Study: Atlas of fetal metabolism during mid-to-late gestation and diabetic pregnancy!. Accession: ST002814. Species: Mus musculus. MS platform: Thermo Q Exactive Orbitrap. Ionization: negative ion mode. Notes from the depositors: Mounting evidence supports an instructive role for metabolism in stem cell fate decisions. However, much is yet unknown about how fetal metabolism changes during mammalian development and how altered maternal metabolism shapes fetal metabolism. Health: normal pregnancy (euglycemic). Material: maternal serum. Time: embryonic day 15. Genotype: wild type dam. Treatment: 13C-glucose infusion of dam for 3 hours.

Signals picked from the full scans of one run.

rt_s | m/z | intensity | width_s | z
443 | 309.086 | 4.8e5 | 22 | -
443 | 547.166 | 4.3e5 | 27 | 1
443 | 184.071 | 4.0e5 | 28 | -
443 | 499.049 | 3.9e5 | 22 | -
443 | 505.104 | 3.4e5 | 21 | -
443 | 136.050 | 3.2e5 | 33 | -
443 | 83.012 | 3.0e5 | 30 | -
443 | 371.158 | 2.9e5 | 24 | -
443 | 228.080 | 2.8e5 | 24 | -
443 | 379.144 | 2.8e5 | 30 | -
443 | 116.033 | 2.8e5 | 28 | -
443 | 122.043 | 2.5e5 | 24 | -
443 | 164.054 | 2.4e5 | 30 | -
443 | 112.050 | 2.3e5 | 69 | -
443 | 630.118 | 2.3e5 | 18 | -
443 | 117.036 | 2.0e5 | 28 | -
443 | 343.044 | 1.9e5 | 22 | -
443 | 73.028 | 1.8e5 | 33 | -
443 | 382.046 | 1.7e5 | 27 | -
443 | 171.018 | 1.7e5 | 22 | -
443 | 100.029 | 1.7e5 | 30 | -
443 | 90.017 | 1.7e5 | 28 | -
443 | 115.038 | 1.3e5 | 63 | -
443 | 368.148 | 1.2e5 | 24 | -
443 | 546.170 | 1.1e5 | 33 | -
443 | 374.035 | 9.5e4 | 15 | -
443 | 71.019 | 6.8e4 | 15 | -
443 | 99.043 | 6.6e4 | 39 | -
443 | 187.079 | 5.6e4 | 15 | -
443 | 80.964 | 5.4e4 | 327 | -
443 | 129.090 | 5.3e4 | 39 | -
446 | 125.003 | 5.6e5 | 21 | -
446 | 124.025 | 4.8e5 | 18 | -
446 | 145.013 | 4.7e5 | 18 | 1
446 | 145.106 | 3.9e5 | 15 | -
446 | 222.061 | 3.6e5 | 28 | -
446 | 145.054 | 3.3e5 | 18 | -
446 | 553.186 | 3.2e5 | 30 | 1
446 | 312.085 | 2.2e5 | 18 | -
446 | 89.044 | 2.2e5 | 21 | -
446 | 99.007 | 1.8e5 | 36 | -
446 | 179.029 | 1.6e5 | 15 | -
446 | 145.049 | 1.4e5 | 21 | -
446 | 72.992 | 1.3e5 | 36 | -
446 | 304.210 | 1.2e5 | 15 | -
446 | 624.062 | 1.2e5 | 15 | -
446 | 185.110 | 1.2e5 | 350 | -
446 | 304.133 | 1.2e5 | 39 | -
446 | 299.097 | 1.1e5 | 24 | -
446 | 521.030 | 1.1e5 | 15 | -
446 | 113.010 | 1.0e5 | 22 | -
446 | 125.986 | 9.9e4 | 15 | -
446 | 89.000 | 9.8e4 | 33 | -
446 | 89.026 | 9.2e4 | 21 | -
446 | 225.060 | 9.1e4 | 33 | -
446 | 113.055 | 8.7e4 | 15 | -
446 | 97.028 | 7.7e4 | 24 | -
446 | 312.094 | 7.3e4 | 21 | -
446 | 125.964 | 6.3e4 | 12 | -
446 | 327.067 | 6.2e4 | 12 | -
446 | 71.006 | 6.1e4 | 18 | -
446 | 112.991 | 5.7e4 | 21 | -
446 | 119.019 | 5.6e4 | 21 | -
446 | 555.153 | 5.0e4 | 28 | -
449 | 300.038 | 5.5e5 | 15 | -
449 | 330.140 | 5.3e5 | 18 | -
449 | 270.075 | 5.1e5 | 18 | 1
449 | 372.129 | 4.6e5 | 33 | -
449 | 242.050 | 3.7e5 | 24 | -
449 | 146.058 | 3.4e5 | 18 | -
449 | 335.094 | 2.6e5 | 30 | -
449 | 174.998 | 2.5e5 | 12 | -
449 | 128.053 | 2.5e5 | 18 | -
449 | 316.033 | 2.4e5 | 18 | -
449 | 492.117 | 2.4e5 | 27 | 1
449 | 202.071 | 2.3e5 | 18 | -
449 | 173.044 | 1.7e5 | 21 | -
449 | 376.134 | 1.5e5 | 28 | -
449 | 129.037 | 1.4e5 | 18 | -
449 | 125.034 | 1.2e5 | 15 | -
449 | 286.977 | 1.1e5 | 24 | -
449 | 150.077 | 1.0e5 | 15 | -
449 | 552.187 | 1.0e5 | 24 | -
449 | 346.054 | 7.7e4 | 15 | -
449 | 152.034 | 7.3e4 | 30 | -
449 | 559.206 | 7.0e4 | 15 | -
449 | 491.121 | 6.4e4 | 15 | -
449 | 308.072 | 6.4e4 | 12 | -
449 | 170.117 | 5.1e4 | 21 | -
452 | 145.040 | 5.5e5 | 18 | -
452 | 292.057 | 4.9e5 | 18 | 1
452 | 178.033 | 3.7e5 | 18 | 1
452 | 113.034 | 3.0e5 | 18 | -
452 | 317.128 | 2.0e5 | 12 | -
452 | 253.055 | 1.8e5 | 21 | -
452 | 181.043 | 1.7e5 | 15 | -
452 | 362.076 | 1.6e5 | 12 | -
452 | 129.056 | 1.6e5 | 21 | -
452 | 191.055 | 1.3e5 | 27 | -
452 | 114.018 | 1.2e5 | 18 | -
452 | 272.999 | 1.1e5 | 24 | -
452 | 498.138 | 1.1e5 | 24 | -
452 | 337.088 | 1.0e5 | 12 | -
452 | 147.047 | 8.4e4 | 15 | -
452 | 130.040 | 8.3e4 | 18 | -
452 | 551.180 | 7.1e4 | 22 | -
455 | 188.102 | 5.5e5 | 21 | -
455 | 209.029 | 5.0e5 | 63 | -
455 | 145.079 | 4.1e5 | 12 | -
455 | 266.087 | 3.4e5 | 15 | -
455 | 369.092 | 1.5e5 | 12 | -
455 | 267.071 | 1.4e5 | 15 | -
455 | 111.007 | 1.3e5 | 60 | -
455 | 122.001 | 1.2e5 | 18 | -
455 | 259.056 | 9.4e4 | 15 | -
455 | 193.025 | 8.8e4 | 63 | -
455 | 297.971 | 7.5e4 | 18 | -
455 | 159.028 | 7.1e4 | 15 | -
455 | 272.107 | 6.1e4 | 12 | -
455 | 167.056 | 5.2e4 | 18 | -
458 | 324.092 | 4.5e5 | 18 | -
458 | 135.028 | 3.0e5 | 24 | -
458 | 166.016 | 2.0e5 | 15 | -
458 | 170.995 | 2.0e5 | 66 | -
458 | 379.067 | 1.8e5 | 12 | -
458 | 217.082 | 1.8e5 | 15 | -
458 | 289.069 | 1.7e5 | 23 | -
458 | 190.034 | 1.5e5 | 21 | -
458 | 444.170 | 1.3e5 | 15 | -
458 | 264.108 | 6.3e4 | 12 | -
458 | 173.990 | 5.6e4 | 15 | -
458 | 103.002 | 5.0e4 | 21 | -
461 | 512.101 | 5.7e5 | 14 | -
461 | 190.062 | 3.5e5 | 20 | -
461 | 145.049 | 1.6e5 | 23 | -
461 | 191.065 | 1.4e5 | 14 | -
464 | 584.078 | 5.0e5 | 17 | 2
464 | 291.210 | 4.4e5 | 30 | -
464 | 189.058 | 3.6e5 | 20 | -
464 | 461.082 | 2.9e5 | 11 | -
464 | 839.128 | 2.7e5 | 17 | -
464 | 225.098 | 1.2e5 | 14 | -
467 | 328.945 | 5.5e5 | 15 | -
467 | 344.004 | 5.3e5 | 21 | -
467 | 545.102 | 4.2e5 | 14 | -
467 | 291.046 | 3.2e5 | 17 | -
467 | 291.016 | 3.0e5 | 21 | -
467 | 130.999 | 2.1e5 | 20 | -
467 | 330.190 | 1.7e5 | 15 | -
467 | 171.498 | 1.5e5 | 30 | -
467 | 484.097 | 1.2e5 | 30 | -
470 | 163.981 | 5.3e5 | 18 | -
470 | 329.061 | 5.2e5 | 27 | -
470 | 328.950 | 5.2e5 | 21 | -
470 | 164.026 | 5.0e5 | 11 | -
470 | 291.060 | 4.5e5 | 36 | -
470 | 164.028 | 3.9e5 | 24 | -
470 | 583.171 | 2.7e5 | 27 | -
470 | 291.109 | 2.4e5 | 33 | -
470 | 616.095 | 2.1e5 | 18 | -
472 | 284.031 | 5.1e5 | 21 | -
472 | 697.013 | 4.9e5 | 21 | -
472 | 291.104 | 4.8e5 | 33 | -
472 | 496.545 | 4.8e5 | 15 | -
472 | 384.987 | 4.6e5 | 24 | -
472 | 80.118 | 3.4e5 | 21 | -
472 | 981.112 | 3.3e5 | 15 | 2
472 | 462.066 | 3.3e5 | 21 | -
472 | 80.231 | 3.1e5 | 18 | -
472 | 73.342 | 3.1e5 | 18 | -
472 | 989.603 | 3.0e5 | 15 | -
472 | 272.032 | 2.5e5 | 21 | -
472 | 269.008 | 2.4e5 | 15 | -
472 | 140.001 | 2.3e5 | 21 | -
472 | 167.959 | 2.1e5 | 21 | -
472 | 808.105 | 2.1e5 | 12 | -
472 | 156.000 | 2.1e5 | 24 | -
472 | 200.994 | 1.9e5 | 15 | -
472 | 313.117 | 1.9e5 | 35 | -
472 | 316.021 | 1.6e5 | 21 | -
472 | 283.018 | 1.3e5 | 24 | -
472 | 71.567 | 1.0e5 | 21 | -
472 | 77.296 | 9.5e4 | 24 | -
472 | 233.154 | 8.6e4 | 30 | -
476 | 72.771 | 4.6e5 | 30 | -
476 | 627.110 | 4.6e5 | 18 | 1
476 | 311.018 | 4.5e5 | 21 | -
476 | 71.455 | 4.5e5 | 15 | -
476 | 73.229 | 4.3e5 | 15 | -
476 | 247.093 | 4.1e5 | 30 | -
476 | 478.069 | 3.6e5 | 15 | 2
476 | 244.000 | 3.5e5 | 24 | -
476 | 321.041 | 3.2e5 | 15 | -
476 | 643.589 | 3.1e5 | 15 | -
476 | 993.096 | 2.5e5 | 15 | -
476 | 273.072 | 2.4e5 | 33 | -
476 | 125.985 | 2.4e5 | 21 | -
476 | 505.038 | 2.3e5 | 18 | -
476 | 109.902 | 2.3e5 | 15 | -
476 | 647.082 | 2.2e5 | 18 | -
476 | 809.105 | 2.1e5 | 15 | -
476 | 73.286 | 2.1e5 | 12 | -
476 | 91.242 | 1.8e5 | 27 | -
476 | 621.118 | 1.6e5 | 21 | -
476 | 187.071 | 1.5e5 | 21 | -
476 | 826.582 | 1.5e5 | 21 | -
476 | 141.980 | 1.4e5 | 21 | -
476 | 78.263 | 1.1e5 | 27 | -
476 | 82.508 | 1.1e5 | 24 | -
476 | 114.969 | 9.9e4 | 21 | -
479 | 183.990 | 2.7e5 | 27 | -
479 | 156.042 | 2.6e5 | 21 | -
479 | 313.033 | 2.4e5 | 21 | -
479 | 476.082 | 2.2e5 | 21 | -
479 | 291.041 | 2.0e5 | 22 | -
479 | 667.055 | 1.7e5 | 21 | -
479 | 88.039 | 1.5e5 | 37 | -
479 | 513.019 | 1.4e5 | 24 | -
479 | 182.988 | 1.2e5 | 83 | -
479 | 159.112 | 6.6e4 | 27 | -
482 | 145.036 | 4.8e5 | 30 | -
482 | 146.044 | 3.9e5 | 24 | -
482 | 312.991 | 2.9e5 | 30 | -
482 | 493.039 | 2.4e5 | 15 | -
482 | 313.108 | 1.8e5 | 30 | -
482 | 74.023 | 1.5e5 | 15 | -
482 | 147.048 | 9.4e4 | 15 | -
482 | 123.041 | 8.6e4 | 27 | -
485 | 683.032 | 4.5e5 | 37 | -
485 | 685.029 | 2.7e5 | 37 | -
485 | 687.028 | 2.1e5 | 31 | -
485 | 834.161 | 7.8e4 | 15 | -
488 | 341.998 | 4.5e5 | 9 | -
488 | 242.996 | 2.5e5 | 28 | -
488 | 369.008 | 2.4e5 | 18 | -
488 | 166.027 | 1.3e5 | 18 | -
488 | 281.267 | 9.8e4 | 103 | -
488 | 177.039 | 9.1e4 | 25 | -
488 | 130.049 | 8.0e4 | 25 | -
488 | 130.086 | 7.7e4 | 172 | -
488 | 91.029 | 3.6e4 | 37 | -
491 | 160.060 | 2.7e5 | 18 | -
491 | 252.017 | 1.0e5 | 16 | -
491 | 235.169 | 9.2e4 | 517 | -
491 | 90.026 | 8.1e4 | 113 | -
491 | 506.030 | 5.5e4 | 18 | -
491 | 123.900 | 4.2e4 | 22 | -
494 | 166.021 | 2.1e5 | 34 | -
494 | 672.049 | 9.5e4 | 18 | 2
494 | 182.954 | 8.5e4 | 15 | -
494 | 236.076 | 5.5e4 | 12 | -
494 | 129.090 | 4.6e4 | 34 | -
494 | 102.018 | 4.3e4 | 34 | -
494 | 836.568 | 4.0e4 | 21 | -
497 | 150.038 | 1.5e5 | 37 | -
497 | 684.034 | 1.4e5 | 25 | -
497 | 253.031 | 1.4e5 | 18 | -
497 | 131.033 | 1.0e5 | 28 | -
497 | 607.129 | 8.4e4 | 22 | -
497 | 244.963 | 6.9e4 | 40 | -
497 | 162.047 | 5.3e4 | 19 | -
497 | 632.170 | 3.6e4 | 24 | -
497 | 156.028 | 3.3e4 | 18 | -
500 | 682.033 | 1.1e5 | 12 | -
500 | 105.934 | 2.9e4 | 19 | -
500 | 152.045 | 2.7e4 | 22 | -
504 | 274.104 | 3.9e5 | 16 | -
504 | 224.022 | 3.4e5 | 19 | -
504 | 463.095 | 1.6e5 | 16 | -
504 | 229.010 | 1.6e5 | 16 | -
504 | 275.106 | 1.4e5 | 16 | -
504 | 501.042 | 1.1e5 | 19 | -
504 | 175.015 | 1.0e5 | 16 | -
504 | 182.954 | 9.1e4 | 34 | -
504 | 176.018 | 5.1e4 | 13 | -
504 | 373.063 | 5.1e4 | 13 | -
504 | 341.108 | 5.0e4 | 16 | -
504 | 390.980 | 4.6e4 | 12 | -
504 | 196.044 | 4.4e4 | 16 | -
504 | 80.973 | 4.2e4 | 13 | -
504 | 83.012 | 4.0e4 | 19 | -
504 | 191.046 | 3.9e4 | 12 | -
506 | 678.036 | 3.9e5 | 25 | 1
506 | 174.011 | 1.7e5 | 19 | -
506 | 165.039 | 1.5e5 | 31 | -
506 | 401.055 | 1.4e5 | 19 | -
506 | 668.551 | 1.2e5 | 19 | 1
506 | 383.046 | 1.0e5 | 19 | -
506 | 119.024 | 9.7e4 | 9 | -
506 | 503.033 | 9.2e4 | 15 | 2
506 | 276.110 | 8.9e4 | 19 | -
506 | 833.570 | 8.9e4 | 22 | 2
506 | 260.022 | 8.6e4 | 22 | -
506 | 313.003 | 7.7e4 | 19 | -
506 | 182.969 | 7.7e4 | 27 | -
506 | 835.572 | 5.9e4 | 31 | 2
506 | 419.066 | 5.9e4 | 15 | -
506 | 277.113 | 4.1e4 | 13 | -
506 | 186.112 | 2.9e4 | 24 | -
506 | 184.892 | 2.7e4 | 21 | -
510 | 87.007 | 3.0e5 | 28 | -
510 | 111.007 | 2.8e5 | 25 | -
510 | 677.038 | 2.5e5 | 18 | -
510 | 112.039 | 1.8e5 | 25 | -
510 | 85.028 | 1.7e5 | 34 | -
510 | 190.016 | 1.6e5 | 18 | -
510 | 521.055 | 1.6e5 | 34 | -
510 | 182.935 | 1.2e5 | 162 | -
510 | 246.952 | 1.0e5 | 40 | -
510 | 182.971 | 9.1e4 | 27 | -
510 | 483.108 | 8.9e4 | 22 | -
510 | 122.023 | 8.8e4 | 18 | -
510 | 668.052 | 8.7e4 | 18 | -
510 | 294.992 | 8.5e4 | 22 | -
510 | 194.028 | 5.8e4 | 27 | -
510 | 182.979 | 3.9e4 | 15 | -
510 | 833.071 | 3.5e4 | 15 | -
510 | 105.018 | 3.1e4 | 27 | -
510 | 127.050 | 3.1e4 | 19 | -
510 | 102.062 | 2.8e4 | 31 | -
513 | 166.013 | 2.9e5 | 18 | -
513 | 569.052 | 2.6e5 | 21 | -
513 | 185.075 | 2.1e5 | 28 | -
513 | 120.011 | 1.0e5 | 18 | -
513 | 670.055 | 9.1e4 | 46 | -
513 | 167.064 | 4.1e4 | 31 | -
513 | 190.989 | 3.5e4 | 22 | -
516 | 99.007 | 1.6e5 | 25 | -
516 | 251.003 | 8.7e4 | 15 | -
516 | 835.073 | 6.6e4 | 27 | -
516 | 210.027 | 5.6e4 | 12 | -
516 | 168.048 | 4.4e4 | 31 | -
519 | 353.147 | 5.3e5 | 28 | -
519 | 447.055 | 2.5e5 | 15 | -
519 | 290.956 | 2.1e5 | 21 | -
519 | 73.028 | 2.0e5 | 21 | -
519 | 183.028 | 8.5e4 | 50 | -
519 | 229.092 | 5.2e4 | 15 | -
519 | 239.059 | 4.9e4 | 31 | -
522 | 328.944 | 3.8e5 | 30 | -
522 | 163.980 | 2.8e5 | 34 | -
522 | 989.603 | 1.3e5 | 22 | -
522 | 291.119 | 1.2e5 | 34 | -
522 | 398.128 | 1.2e5 | 19 | -
522 | 88.038 | 1.1e5 | 34 | -
522 | 167.959 | 8.8e4 | 28 | -
522 | 233.077 | 7.4e4 | 12 | -
522 | 116.983 | 5.8e4 | 12 | -
522 | 809.109 | 4.3e4 | 21 | -
525 | 329.109 | 5.2e5 | 22 | -
525 | 160.024 | 3.6e5 | 16 | -
525 | 291.149 | 2.8e5 | 34 | -
525 | 291.050 | 2.2e5 | 46 | -
525 | 291.036 | 2.1e5 | 37 | -
525 | 313.109 | 1.7e5 | 37 | -
525 | 743.046 | 8.1e4 | 15 | -
525 | 77.296 | 7.3e4 | 28 | -
525 | 203.103 | 7.2e4 | 19 | -
525 | 91.038 | 4.7e4 | 43 | -
528 | 328.973 | 4.0e5 | 31 | -
528 | 816.095 | 3.5e5 | 22 | 2
528 | 140.010 | 2.8e5 | 18 | -
528 | 328.938 | 2.5e5 | 12 | -
528 | 470.047 | 1.6e5 | 15 | -
528 | 73.342 | 1.3e5 | 12 | -
528 | 661.563 | 9.7e4 | 16 | -
528 | 647.081 | 8.7e4 | 24 | -
528 | 134.959 | 8.0e4 | 46 | -
528 | 187.071 | 5.9e4 | 37 | -
528 | 109.902 | 5.6e4 | 25 | -
528 | 73.021 | 5.0e4 | 19 | -
531 | 80.120 | 5.2e5 | 24 | -
531 | 725.058 | 5.0e5 | 24 | 1
531 | 164.016 | 4.9e5 | 25 | 2
531 | 663.058 | 4.9e5 | 24 | -
531 | 496.043 | 4.6e5 | 24 | 2
531 | 169.975 | 4.5e5 | 34 | -
531 | 973.124 | 4.2e5 | 21 | 1
531 | 102.026 | 4.1e5 | 18 | -
531 | 164.019 | 4.0e5 | 31 | 2
531 | 384.987 | 3.7e5 | 25 | -
531 | 148.023 | 3.4e5 | 18 | -
531 | 247.092 | 3.3e5 | 31 | -
531 | 475.050 | 2.7e5 | 15 | -
531 | 103.029 | 2.5e5 | 15 | -
531 | 164.042 | 1.9e5 | 9 | -
531 | 697.013 | 1.8e5 | 21 | -
531 | 683.032 | 1.7e5 | 24 | -
531 | 71.455 | 1.7e5 | 24 | -
531 | 73.229 | 1.5e5 | 24 | -
531 | 272.032 | 1.5e5 | 27 | -
531 | 80.118 | 1.4e5 | 28 | -
531 | 200.994 | 1.4e5 | 21 | -
531 | 291.156 | 1.2e5 | 27 | -
531 | 80.231 | 1.2e5 | 24 | -
531 | 125.985 | 1.2e5 | 22 | -
531 | 283.018 | 1.0e5 | 40 | -
531 | 523.070 | 8.6e4 | 18 | -
531 | 993.095 | 8.4e4 | 22 | -
531 | 228.989 | 8.1e4 | 34 | -
